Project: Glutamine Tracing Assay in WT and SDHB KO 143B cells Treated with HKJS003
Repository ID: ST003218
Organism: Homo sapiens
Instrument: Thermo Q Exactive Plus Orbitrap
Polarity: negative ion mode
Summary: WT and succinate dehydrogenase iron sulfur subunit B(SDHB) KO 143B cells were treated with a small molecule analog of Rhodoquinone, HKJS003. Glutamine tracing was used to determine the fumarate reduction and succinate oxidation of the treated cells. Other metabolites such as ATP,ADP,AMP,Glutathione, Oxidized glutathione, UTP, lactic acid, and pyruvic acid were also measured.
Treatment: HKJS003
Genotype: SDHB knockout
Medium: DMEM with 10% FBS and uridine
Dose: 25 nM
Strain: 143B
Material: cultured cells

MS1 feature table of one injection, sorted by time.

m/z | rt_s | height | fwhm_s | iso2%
229.134 | 276 | 1.2e5 | 26 | -
204.088 | 276 | 1.2e5 | 24 | -
218.081 | 276 | 1.0e5 | 19 | -
159.030 | 276 | 9.3e4 | 9 | -
158.035 | 276 | 8.4e4 | 7 | -
188.057 | 276 | 7.7e4 | 12 | -
117.019 | 276 | 7.7e4 | 7 | -
213.078 | 276 | 7.5e4 | 39 | -
147.030 | 276 | 7.3e4 | 19 | -
255.100 | 276 | 7.1e4 | 6 | -
211.073 | 276 | 6.6e4 | 16 | -
309.113 | 276 | 6.6e4 | 18 | -
224.094 | 276 | 6.5e4 | 8 | -
302.066 | 276 | 6.3e4 | 6 | -
176.046 | 276 | 6.3e4 | 19 | -
115.029 | 276 | 6.1e4 | 6 | -
531.283 | 276 | 6.0e4 | 23 | -
227.105 | 276 | 5.6e4 | 4 | -
278.041 | 276 | 5.5e4 | 24 | -
267.100 | 276 | 5.4e4 | 4 | -
229.084 | 276 | 5.2e4 | 19 | -
140.071 | 276 | 4.9e4 | 93 | -
545.299 | 276 | 4.9e4 | 24 | -
115.039 | 278 | 3.8e5 | 36 | -
84.950 | 278 | 1.4e5 | 16 | -
244.100 | 278 | 1.4e5 | 20 | -
392.069 | 278 | 1.0e5 | 24 | -
196.072 | 278 | 7.4e4 | 22 | -
169.051 | 278 | 6.8e4 | 14 | -
162.030 | 278 | 5.6e4 | 49 | -
82.960 | 278 | 4.9e4 | 13 | -
190.036 | 280 | 6.9e4 | 17 | -
203.057 | 280 | 5.0e4 | 12 | -
308.116 | 281 | 1.0e5 | 29 | -
103.998 | 282 | 8.9e4 | 138 | -
218.125 | 282 | 6.9e4 | 6 | -
91.039 | 282 | 6.5e4 | 35 | -
162.959 | 282 | 5.0e4 | 9 | -
228.126 | 282 | 1.5e5 | 29 | -
136.050 | 283 | 3.3e5 | 9 | -
